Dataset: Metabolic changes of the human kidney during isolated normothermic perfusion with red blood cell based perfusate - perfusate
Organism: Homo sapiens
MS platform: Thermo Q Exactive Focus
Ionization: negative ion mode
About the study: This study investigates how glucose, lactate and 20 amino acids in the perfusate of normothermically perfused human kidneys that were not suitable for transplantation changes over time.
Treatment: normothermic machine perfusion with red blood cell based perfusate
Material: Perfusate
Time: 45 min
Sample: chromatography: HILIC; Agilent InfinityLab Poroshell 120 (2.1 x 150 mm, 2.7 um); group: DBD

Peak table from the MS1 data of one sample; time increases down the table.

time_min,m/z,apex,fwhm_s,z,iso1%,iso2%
12.76,471.008,4.8e4,3,-,-,-
12.76,140.970,2.6e5,2,-,-,-
12.76,506.006,1.5e5,37,-,-,-
12.76,298.905,8.0e4,13,-,-,-
12.76,408.866,7.0e4,13,-,-,-
12.76,358.107,6.1e4,4,-,-,-
12.76,194.410,5.1e4,2,-,-,-
12.76,175.005,4.5e4,3,-,-,-
12.77,141.060,3.0e5,3,-,-,-
12.77,228.932,2.2e5,21,-,-,-
12.77,250.145,6.4e4,19,-,-,-
12.77,315.041,3.9e4,6,-,-,-
12.77,227.101,3.9e4,6,-,-,-
12.77,115.007,2.7e5,28,-,-,-
12.77,681.968,5.3e4,12,-,-,-
12.77,74.033,4.4e4,18,-,-,-
12.78,314.908,2.2e5,24,-,-,-
12.78,101.010,9.8e4,18,-,-,-
12.78,143.071,3.7e4,3,-,-,-
12.78,136.991,5.4e4,2,-,-,-
12.79,248.960,1.1e5,19,-,-,-
12.79,293.926,3.7e4,6,-,-,-
12.79,125.900,3.5e4,3,-,-,-
12.79,344.319,3.8e4,5,-,-,-
12.80,305.875,7.5e4,5,-,-,-
12.80,474.046,4.5e4,10,-,-,-
12.80,113.993,3.7e4,5,-,-,-
12.81,139.803,5.4e4,2,-,-,-
12.81,138.999,3.7e4,4,-,-,-
12.81,105.019,1.4e5,197,-,-,-
12.81,288.082,3.8e4,2,-,-,-
12.82,198.965,1.5e5,21,-,-,-
12.82,294.903,7.4e4,13,-,-,-
12.82,317.976,5.6e4,4,-,-,-
12.82,253.217,3.8e4,5,-,-,-
12.82,274.887,3.5e4,7,-,-,-
12.83,115.007,2.6e5,2,-,-,-
12.83,302.947,4.5e4,3,-,-,-
12.84,241.217,5.7e4,7,-,-,-
12.84,139.804,4.8e4,4,-,-,-
12.84,250.939,4.1e4,10,-,-,-
12.84,310.055,3.5e4,7,-,-,-
12.84,196.865,7.6e4,15,-,-,-
12.84,166.957,5.2e4,14,-,-,-
12.84,134.865,4.7e4,15,-,-,-
12.84,658.774,4.1e4,7,-,-,-
12.84,514.843,4.0e4,7,-,-,-
12.85,174.894,2.6e5,6,-,-,-
12.85,119.000,5.4e4,16,-,-,-
12.85,151.040,3.5e4,7,-,-,-
12.85,122.967,3.5e4,16,-,-,-
12.86,280.921,2.7e5,39,-,-,-
12.86,293.176,3.7e4,9,-,-,-
12.87,254.961,5.0e4,16,-,-,-
12.87,132.868,8.9e4,20,-,-,-
12.87,174.907,5.2e4,5,-,-,-
12.87,312.879,3.4e4,4,-,-,-
12.88,193.911,8.0e4,5,-,-,-
12.88,138.999,3.8e4,6,-,-,-
12.88,204.913,3.6e4,10,-,-,-
12.89,82.003,7.7e4,5,-,-,-
12.89,288.083,3.6e4,6,-,-,-
12.89,370.060,2.0e5,30,-,-,-
12.89,232.915,5.9e4,16,-,-,-
12.89,201.412,5.6e4,10,-,-,-
12.89,145.051,3.8e4,8,-,-,-
12.90,80.012,2.1e5,16,-,-,-
12.90,134.973,1.5e5,32,-,-,-
12.90,76.979,5.6e4,5,-,-,-
12.90,254.371,5.5e4,17,-,-,-
12.90,76.970,4.7e4,3,-,-,-
12.90,139.804,4.4e4,3,-,-,-
12.91,78.959,3.3e5,12,-,-,-
12.91,392.042,7.5e4,15,-,-,-
12.91,485.026,5.9e4,6,-,-,-
12.91,119.069,5.5e4,15,-,-,-
12.91,160.061,4.3e4,8,-,-,-
12.92,373.906,8.4e4,17,-,-,-
12.92,115.007,2.5e5,5,-,-,-
12.92,151.061,3.5e4,4,-,-,-
12.93,141.063,2.5e5,2,-,-,-
12.93,143.071,4.7e4,5,-,-,-
12.93,178.980,4.1e4,5,-,-,-
12.94,117.004,1.2e5,198,-,-,-
12.94,116.035,4.4e4,19,-,-,-
12.94,304.078,4.0e4,7,-,-,-
12.94,570.848,1.5e5,31,-,-,-
12.94,165.040,9.7e4,14,-,-,-
12.94,162.041,8.6e4,11,-,-,-
12.94,311.086,4.1e4,9,-,-,-
12.95,115.007,2.7e5,4,-,-,-
12.95,141.053,5.0e4,9,-,-,-
12.95,177.040,1.6e5,15,-,-,-
12.95,85.029,6.0e4,51,-,-,-
12.95,115.003,5.6e4,14,-,-,-
12.95,256.905,3.6e4,17,-,-,-
12.96,239.016,1.3e5,5,-,-,-
12.96,123.989,4.2e4,43,-,-,-
12.96,173.045,3.9e4,8,-,-,-
12.97,133.014,2.6e5,14,-,-,-
